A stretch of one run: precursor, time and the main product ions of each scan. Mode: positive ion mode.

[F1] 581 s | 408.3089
220.1542	19
221.1442	85
222.1367	17
248.2109	9
249.1820	31
250.1536	100
266.1440	68
362.2811	58
390.2374	9
406.3167	42

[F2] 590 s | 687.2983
198.9928	20
331.0870	24
387.1501	68
519.1116	15
575.1746	80
631.2372	100
687.3002	23

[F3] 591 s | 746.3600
133.0855	8
179.1210	7
361.1791	7
387.1498	15
575.1755	19
631.2375	94
632.2408	44
655.7365	7
687.2996	100
688.3017	79

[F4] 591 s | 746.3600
687.3449	100
688.3596	34
728.6590	7

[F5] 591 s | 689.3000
200.9896	23
333.0843	29
388.1535	11
389.1474	68
521.1094	18
576.1776	12
577.1719	89
632.2404	11
633.2350	100
689.2988	19

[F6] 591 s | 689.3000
577.2573	6
631.7549	11
632.6263	69
633.2683	100

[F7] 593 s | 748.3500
688.3830	22
689.3485	100
690.3797	26
739.0493	5

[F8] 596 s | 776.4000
687.2806	10
688.7455	16
689.3746	100
716.4124	9
759.5804	4

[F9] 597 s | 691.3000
200.9895	29
333.0838	21
389.1469	44
390.1503	58
391.1527	23
578.1744	80
579.1774	55
634.2377	100
635.2400	85
691.3035	27

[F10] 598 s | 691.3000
578.1891	4
633.5635	19
634.3594	100
635.2029	50

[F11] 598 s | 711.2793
710.4397	100
711.3300	96

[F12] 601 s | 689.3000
200.9895	18
333.0838	20
388.1530	14
389.1468	61
521.1089	14
576.1770	18
577.1714	79
632.2397	24
633.2347	100
689.2982	23

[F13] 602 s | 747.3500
687.3298	18
688.3782	38
689.3121	100
690.1390	6

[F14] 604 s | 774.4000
624.5112	7
687.3455	100
689.1002	19
711.3392	8
713.8531	12
714.7338	10
716.6809	9
738.3591	8
756.4694	37
757.6345	41

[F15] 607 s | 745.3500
657.4662	5
660.0741	5
685.3995	11
687.2265	100
688.2421	5
701.1938	4
727.3941	68
728.5289	30

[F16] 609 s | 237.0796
104.1387	15
177.1097	17
179.2016	23
181.1983	6
191.1183	13
195.1200	15
201.1519	7
209.1477	6
219.1095	100
220.2218	10

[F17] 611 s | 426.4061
171.1738	61
227.1421	55
333.3729	57
408.3281	100

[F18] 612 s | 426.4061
237.1187	9
239.1824	24
267.1891	8
366.2308	13
367.2162	15
369.3181	8
391.2548	7
394.4261	7
408.2838	35
409.3040	100

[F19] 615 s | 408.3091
146.1176	23
155.0557	23
214.1833	27
250.1780	100
327.6862	23
333.7647	26
362.3025	33
400.7161	23

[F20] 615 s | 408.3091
220.1540	50
221.1650	100
249.1797	47
250.1535	78
266.2337	62
294.1971	24
348.2487	26
362.3875	72
390.2867	79
391.2932	75

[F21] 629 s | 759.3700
120.9663	29
219.1751	31
374.2074	36
407.2558	22
408.2602	19
505.2323	32
506.2363	31
579.2081	23
645.2522	60
701.3147	100

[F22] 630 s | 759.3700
374.1815	7
505.2404	28
506.2179	14
691.4009	4
699.5149	4
700.7286	6
701.3595	100
703.2940	5
741.5232	6
759.3704	13

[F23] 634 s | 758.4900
281.1398	6
374.1676	28
503.1296	7
505.2455	100
673.4802	8
674.2532	6
698.4894	8
701.2749	33
740.5183	11
741.5978	8

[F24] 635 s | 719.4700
645.4850	5
646.4073	16
663.3261	19
702.3879	100

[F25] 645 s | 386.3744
119.0875	11
159.0903	14
184.1476	16
255.1687	26
326.2003	14
328.1817	11
331.1835	54
351.1224	21
368.3902	65
369.2561	100

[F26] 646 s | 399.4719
115.0727	53
143.0108	15
183.0619	13
199.0736	87
207.0989	15
209.0789	13
211.0945	13
213.0552	100
267.1217	33
311.2948	51

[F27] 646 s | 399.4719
199.0493	12
255.1867	9
299.1364	92
311.3107	100
339.2062	7
353.3232	7
358.4166	85
376.3917	11
381.2500	22
382.2476	7

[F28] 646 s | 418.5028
357.4405	14
375.4512	5
376.4565	100
377.4600	28

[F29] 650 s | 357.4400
356.2932	6
356.3517	1
356.4336	14
357.1484	9
357.2997	4
357.3638	1
357.4396	100

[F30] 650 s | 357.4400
209.1156	19
225.1714	23
269.2379	36
283.2271	22
297.1382	34
299.1450	13
311.3492	31
321.2379	26
339.2180	100
340.2341	38

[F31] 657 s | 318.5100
317.7353	21
318.5977	100

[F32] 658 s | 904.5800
385.3849	5
800.4860	10
856.6345	12
886.5911	9
887.6515	100

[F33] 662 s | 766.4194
133.0856	4
184.0735	25
219.1752	3
330.1083	3
546.2643	3
547.2667	4
548.2657	5
706.4742	3
710.3765	5
766.4238	100

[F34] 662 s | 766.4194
184.1353	11
547.3672	12
548.2683	57
705.5916	15
706.6168	17
707.6735	9
708.4719	12
710.4326	30
748.5734	15
749.5841	100

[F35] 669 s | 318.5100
95.1272	100
108.1191	18
127.1202	64
134.1603	16
163.1632	11
191.2182	33
222.2784	29
259.1257	11
300.2819	33
301.1558	22

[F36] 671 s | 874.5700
503.2877	100
524.3755	25
630.4462	19
770.6525	32
789.3725	31
800.8090	24
817.1577	25
830.1620	24
856.6396	35
857.6921	38

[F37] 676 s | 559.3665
345.2230	29
413.1382	27
429.2679	24
485.1753	31
499.1233	41
500.7953	27
501.4738	43
503.3436	68
541.3856	100
550.8852	33

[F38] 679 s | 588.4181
472.0552	26
501.3971	100
503.2823	27
506.3153	27
528.4175	35
530.3931	31
553.3988	56
569.7042	28
570.6390	94
571.4520	56

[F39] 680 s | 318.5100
78.0557	41
99.1267	35
115.0832	41
126.1419	36
135.1593	33
169.1261	29
261.1487	33
286.3408	28
299.2991	43
301.2619	100

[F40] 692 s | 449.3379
207.0299	13
291.0637	14
337.2555	18
389.2161	18
391.1857	22
403.3434	13
413.4374	12
431.3138	74
432.2865	12
449.3323	100

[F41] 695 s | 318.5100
135.0770	12
143.1615	35
157.1721	99
203.1815	21
204.0576	11
230.8593	10
243.0995	21
283.1228	16
300.2697	46
301.2803	100

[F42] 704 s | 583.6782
219.1836	95
493.5242	33
498.1027	30
523.1313	57
524.4662	45
525.4701	100
547.1331	42
548.2484	24
565.3460	47
566.3447	31

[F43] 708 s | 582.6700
497.1562	41
522.3669	45
523.3392	82
524.4219	33
525.1741	20
526.2079	51
538.1733	17
547.3026	23
564.5067	62
565.5084	100

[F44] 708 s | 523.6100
163.1173	49
164.1236	60
191.1125	5
204.0997	11
205.1058	78
206.1119	100
207.1181	19
223.1388	23
224.1450	53
505.6058	6

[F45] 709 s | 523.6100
163.0903	8
164.1471	10
204.0857	6
205.1227	37
206.1312	48
207.1985	8
223.1402	51
224.1416	100
462.6776	33
505.6079	64

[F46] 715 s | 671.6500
319.3391	13
336.3078	100
337.0229	5
611.3999	6
613.3569	4
653.4177	6
654.4013	5

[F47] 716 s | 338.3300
302.3098	5
303.2757	35
320.3532	12
321.2950	100

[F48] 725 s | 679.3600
594.2966	10
605.3541	10
619.4084	14
620.8999	8
621.5019	11
635.3563	10
643.4674	10
660.6603	14
661.4254	40
662.5137	100

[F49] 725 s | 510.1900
237.0799	100
238.0804	34
239.0764	74

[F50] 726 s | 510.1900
237.0776	12
238.0748	6
239.0925	13
461.0662	100

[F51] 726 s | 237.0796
104.0636	21
109.1254	7
123.1563	8
163.1407	7
177.2039	11
179.0775	24
195.2346	10
201.1164	8
219.1532	100
220.2798	17

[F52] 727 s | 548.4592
463.0603	20
488.3653	18
489.3721	22
490.3484	20
491.2142	10
512.2498	16
513.3521	13
530.3629	33
531.4390	60
548.4626	100

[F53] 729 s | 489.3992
162.1109	21
163.0952	4
163.1171	62
164.1012	4
191.1122	7
204.0995	8
205.1055	100
206.1117	90
223.1385	56
429.3782	16

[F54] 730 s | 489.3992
205.0658	27
206.0681	23
222.1108	7
223.0922	100
428.3521	8
429.3567	24
456.3563	28
457.3623	83
470.3976	13
471.3767	27

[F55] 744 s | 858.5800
700.4144	21
708.2576	24
773.3023	100
774.2646	39
798.4402	58
800.6166	50
814.0939	37
840.4393	68
841.5065	30
849.4166	30

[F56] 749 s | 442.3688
122.1008	18
313.2459	65
357.1745	55
369.2148	100
382.2576	43
383.1805	39
384.1922	28
406.1312	21
424.2047	59
425.2018	81

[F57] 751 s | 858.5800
422.1882	22
640.3350	38
773.2430	100
798.2201	52
800.3688	62
815.2835	26
816.4247	22
822.5134	24
839.8046	23
840.4717	84

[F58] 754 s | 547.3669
126.0204	4
133.0863	9
181.1589	4
184.0734	6
210.1858	100
227.2126	35
248.2061	4
291.2281	5
530.4928	8

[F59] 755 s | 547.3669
210.1660	41
227.1890	15
427.1342	9
431.1577	8
486.5016	8
487.1709	22
488.9722	23
511.2450	11
529.3460	81
530.3577	100

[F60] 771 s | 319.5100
81.1102	10
95.1003	11
109.1138	10
123.1361	10
135.1203	7
221.2119	7
235.2106	8
263.1844	8
301.3013	100
302.1989	7

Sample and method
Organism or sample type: Homo sapiens
Acquired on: LTQ Velos ETD
This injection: material: cerebrospinal fluid; method: LC-MS/MS lipidomics, positive mode; clinical group: reference population, no known metabolic disease
Title: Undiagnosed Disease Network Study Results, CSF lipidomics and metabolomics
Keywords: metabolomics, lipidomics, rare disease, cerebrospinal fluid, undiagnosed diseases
